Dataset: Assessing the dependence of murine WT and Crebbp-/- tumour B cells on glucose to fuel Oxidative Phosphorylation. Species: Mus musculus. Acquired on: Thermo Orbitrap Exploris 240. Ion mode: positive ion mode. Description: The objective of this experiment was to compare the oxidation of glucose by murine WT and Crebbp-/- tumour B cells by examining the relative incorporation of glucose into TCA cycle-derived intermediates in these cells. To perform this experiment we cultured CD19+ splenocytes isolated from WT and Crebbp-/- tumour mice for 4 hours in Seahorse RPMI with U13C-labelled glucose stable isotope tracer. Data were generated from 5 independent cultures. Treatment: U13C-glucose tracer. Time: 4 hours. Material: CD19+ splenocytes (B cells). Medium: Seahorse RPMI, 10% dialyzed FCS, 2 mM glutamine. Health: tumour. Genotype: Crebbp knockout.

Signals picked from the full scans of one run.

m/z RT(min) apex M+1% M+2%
718.023 6.78 1.7e5 - -
343.006 6.78 7.7e4 - -
229.122 6.78 7.4e4 - -
231.145 6.78 6.6e4 - -
438.179 6.78 5.5e4 - -
716.026 6.79 2.0e5 - -
212.110 6.79 1.2e5 - -
720.020 6.79 1.2e5 - -
722.017 6.79 9.9e4 - -
345.003 6.79 7.7e4 - -
714.029 6.79 7.2e4 - -
189.107 6.79 6.2e4 - -
293.080 6.79 5.4e4 - -
211.089 6.81 7.5e5 - -
247.129 6.81 1.6e5 - -
247.058 6.81 1.5e5 - -
315.062 6.81 1.1e5 - -
156.984 6.81 9.2e4 - -
310.107 6.81 7.7e4 - -
292.036 6.82 3.2e5 - -
294.033 6.82 1.2e5 - -
244.191 6.82 9.1e4 - -
422.176 6.82 8.4e4 - -
205.068 6.82 7.8e4 - -
349.994 6.82 7.7e4 - -
368.600 6.82 6.3e4 - -
255.232 6.82 5.2e4 - -
118.086 6.84 1.0e6 - -
228.123 6.84 1.3e5 - -
323.175 6.84 9.9e4 - -
526.150 6.84 9.6e4 - -
142.086 6.84 7.0e4 - -
366.211 6.84 6.3e4 - -
239.139 6.85 7.3e5 15 -
212.088 6.85 4.9e5 - -
401.195 6.85 6.4e4 - -
344.091 6.85 5.9e4 - -
271.227 6.85 5.4e4 - -
80.948 6.85 5.4e4 - -
161.107 6.87 1.1e6 - -
333.169 6.87 1.9e5 - -
212.138 6.87 1.0e5 - -
406.222 6.87 6.0e4 - -
195.138 6.87 5.3e4 - -
175.123 6.88 5.7e5 - -
313.176 6.88 2.6e5 - -
503.124 6.88 2.2e5 16 40
388.197 6.88 6.6e4 - -
283.227 6.88 6.1e4 - -
257.150 6.90 3.3e5 17 -
391.284 6.90 9.4e4 - -
275.135 6.90 7.5e4 - -
391.175 6.90 7.4e4 - -
627.116 6.90 7.1e4 - -
269.248 6.90 5.2e4 - -
180.087 6.91 4.9e5 10 -
164.143 6.91 4.4e5 - -
220.133 6.91 8.2e4 - -
474.144 6.91 8.1e4 - -
336.181 6.91 6.5e4 - -
601.234 6.91 6.3e4 - -
645.127 6.91 6.0e4 - -
226.107 6.91 5.9e4 - -
405.173 6.91 5.5e4 - -
201.098 6.93 7.2e4 - -
225.123 6.93 5.8e4 - -
118.086 6.95 7.8e5 - -
190.107 6.95 4.1e5 - -
385.129 6.95 1.3e5 - -
315.123 6.95 5.7e4 - -
198.112 6.95 5.2e4 - -
231.134 6.96 1.4e5 15 -
596.217 6.96 1.4e5 25 -
579.278 6.96 5.9e4 - -
342.202 6.98 6.4e4 - -
302.139 6.98 5.8e4 - -
515.987 6.98 5.5e4 - -
317.171 6.98 5.3e4 - -
353.207 7.01 1.0e5 - -
227.200 7.01 5.6e4 - -
198.124 7.02 9.4e4 - -
434.039 7.02 9.1e4 - -
402.144 7.02 8.6e4 - -
291.069 7.04 1.5e5 - -
90.055 7.04 1.4e5 - -
95.061 7.05 1.1e6 - -
486.281 7.05 1.8e5 - -
168.077 7.05 8.2e4 - -
406.132 7.07 1.0e5 - -
275.091 7.07 9.7e4 - -
317.154 7.07 7.4e4 - -
340.619 7.07 6.5e4 - -
213.185 7.07 5.4e4 - -
550.709 7.09 1.3e5 - -
256.059 7.09 9.0e4 - -
290.035 7.09 8.2e4 - -
212.034 7.09 7.8e4 - -
442.157 7.09 7.2e4 - -
248.113 7.09 6.9e4 - -
166.975 7.09 6.7e4 - -
